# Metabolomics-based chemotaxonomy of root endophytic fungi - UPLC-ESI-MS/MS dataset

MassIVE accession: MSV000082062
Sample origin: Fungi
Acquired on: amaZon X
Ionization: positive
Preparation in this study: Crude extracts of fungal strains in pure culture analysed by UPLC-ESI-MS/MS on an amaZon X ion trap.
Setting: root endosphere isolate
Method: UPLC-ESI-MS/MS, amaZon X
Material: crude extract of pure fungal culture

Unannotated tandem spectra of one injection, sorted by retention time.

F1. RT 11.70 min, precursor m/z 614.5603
177.091 <0.08>
178.004 <0.02>
221.163 <0.04>
239.077 <0.03>
265.080 <0.03>
271.186 <0.02>
309.134 <0.07>
315.198 <0.04>
327.175 <0.05>
353.216 <0.02>
371.174 <0.05>
396.758 <0.02>
415.211 <1.00>
416.217 <0.20>
496.545 <0.02>
509.021 <0.02>
526.306 <0.02>
553.212 <0.02>
594.666 <0.02>
595.285 <0.03>
596.019 <0.03>
596.312 <0.04>
596.769 <0.06>
597.327 <0.70>
597.945 <0.03>
598.318 <0.15>

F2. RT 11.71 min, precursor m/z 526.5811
177.069 <0.07>
221.083 <0.05>
321.156 <0.02>
326.083 <0.02>
327.166 <1.00>
328.154 <0.12>
421.311 <0.04>
446.090 <0.03>
479.255 <0.03>
480.115 <0.03>
481.252 <0.03>
485.326 <0.02>
504.457 <0.02>
506.943 <0.03>
507.545 <0.02>
508.106 <0.02>
508.357 <0.02>
509.308 <0.81>
510.302 <0.19>

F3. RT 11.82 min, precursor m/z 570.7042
177.095 <0.05>
221.056 <0.02>
265.049 <0.03>
271.053 <0.04>
271.254 <0.02>
283.201 <0.02>
315.219 <0.04>
353.115 <0.02>
371.194 <0.29>
372.150 <0.04>
465.322 <0.02>
509.157 <0.02>
553.321 <1.00>
554.312 <0.31>

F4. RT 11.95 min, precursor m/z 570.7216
177.111 <0.05>
221.081 <0.06>
265.122 <0.03>
270.894 <0.02>
271.304 <0.05>
282.116 <0.02>
283.148 <0.05>
311.268 <0.07>
312.276 <0.02>
315.249 <0.06>
371.190 <0.78>
371.937 <0.03>
372.181 <0.14>
383.313 <0.03>
427.267 <0.02>
465.329 <0.03>
485.570 <0.02>
493.317 <0.03>
500.292 <0.02>
502.113 <0.03>
510.393 <0.03>
536.205 <0.03>
550.987 <0.03>
551.521 <0.03>
552.446 <0.05>
553.365 <1.00>
554.334 <0.23>
555.249 <0.04>

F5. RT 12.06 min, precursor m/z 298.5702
169.146 <0.36>
170.959 <0.40>
179.834 <0.47>
180.107 <0.43>
186.054 <0.69>
195.090 <0.80>
205.110 <0.51>
207.163 <0.29>
213.271 <0.94>
217.084 <0.69>
233.241 <0.38>
237.991 <0.34>
241.240 <0.73>
252.795 <0.41>
255.053 <0.40>
256.003 <0.96>
258.122 <0.77>
268.334 <0.36>
269.209 <0.58>
270.303 <0.41>
276.186 <0.53>
279.018 <1.00>
279.319 <0.76>
280.035 <0.99>
292.050 <0.76>

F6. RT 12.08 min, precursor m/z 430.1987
214.106 <0.05>
309.290 <0.07>
311.293 <0.16>
312.329 <0.04>
358.202 <0.05>
388.250 <0.02>
394.216 <0.10>
395.215 <0.03>
410.322 <0.04>
411.212 <0.02>
412.269 <1.00>
413.238 <0.29>

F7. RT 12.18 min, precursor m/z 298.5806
119.116 <0.25>
132.950 <0.29>
138.959 <0.25>
151.053 <0.29>
177.057 <0.51>
181.014 <0.48>
187.010 <0.73>
193.178 <0.59>
195.076 <0.36>
197.965 <0.61>
201.022 <0.41>
209.116 <0.67>
224.053 <0.26>
241.084 <0.34>
248.178 <0.36>
251.053 <0.40>
252.740 <0.61>
254.841 <0.28>
255.896 <0.42>
269.115 <0.32>
269.307 <0.31>
275.024 <0.37>
275.729 <0.40>
279.106 <0.56>
279.921 <0.43>
280.299 <0.48>
281.189 <0.42>
288.803 <1.00>

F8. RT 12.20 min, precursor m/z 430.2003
214.094 <0.03>
309.290 <0.07>
311.299 <0.15>
316.263 <0.02>
369.309 <0.02>
394.243 <0.08>
395.273 <0.02>
410.333 <0.04>
411.284 <0.02>
412.247 <1.00>
413.262 <0.21>

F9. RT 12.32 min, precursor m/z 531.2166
199.086 <0.10>
215.082 <0.12>
220.089 <0.24>
235.138 <0.79>
236.149 <0.10>
237.124 <0.11>
243.044 <0.38>
244.037 <0.06>
261.094 <0.13>
277.099 <0.12>
279.103 <0.11>
295.104 <0.10>
307.052 <0.78>
308.055 <0.13>
395.183 <0.08>
397.139 <0.49>
398.113 <0.12>
410.744 <0.09>
411.122 <1.00>
412.141 <0.27>
458.097 <0.07>
483.082 <0.09>
484.119 <0.12>
486.209 <0.07>
495.396 <0.10>
496.382 <0.06>
512.455 <0.08>
513.249 <0.11>

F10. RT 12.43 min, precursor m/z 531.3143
243.063 <0.11>
265.095 <0.11>
291.241 <0.12>
313.228 <0.20>
375.115 <0.12>
403.252 <0.14>
411.251 <1.00>
412.277 <0.29>
419.200 <0.17>
421.049 <0.11>
433.187 <0.15>
447.168 <0.29>
451.341 <0.46>
471.030 <0.29>
473.899 <0.14>
483.228 <0.14>
484.005 <0.15>
484.252 <0.13>
485.011 <0.15>
489.281 <0.11>
489.587 <0.17>
495.354 <0.72>
496.442 <0.28>
512.326 <0.32>
513.206 <0.21>
514.320 <0.13>
515.277 <0.28>
516.179 <0.13>

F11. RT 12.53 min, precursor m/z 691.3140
232.113 <0.13>
350.171 <0.63>
351.169 <0.13>
364.185 <0.34>
367.106 <0.17>
379.223 <0.13>
393.241 <0.07>
435.325 <0.10>
453.264 <0.24>
463.265 <0.31>
465.292 <0.11>
477.229 <0.09>
495.201 <0.09>
503.269 <0.09>
504.172 <0.08>
563.242 <0.09>
571.308 <0.09>
573.466 <0.08>
575.336 <0.07>
577.285 <1.00>
578.250 <0.24>
664.532 <0.29>
665.523 <0.07>
670.924 <0.08>
671.351 <0.13>
672.226 <0.12>
673.414 <0.08>
675.403 <0.11>

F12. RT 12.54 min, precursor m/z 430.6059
214.121 <0.04>
311.320 <0.02>
358.206 <0.03>
394.282 <0.11>
395.314 <0.03>
411.319 <0.02>
412.252 <1.00>
413.265 <0.30>
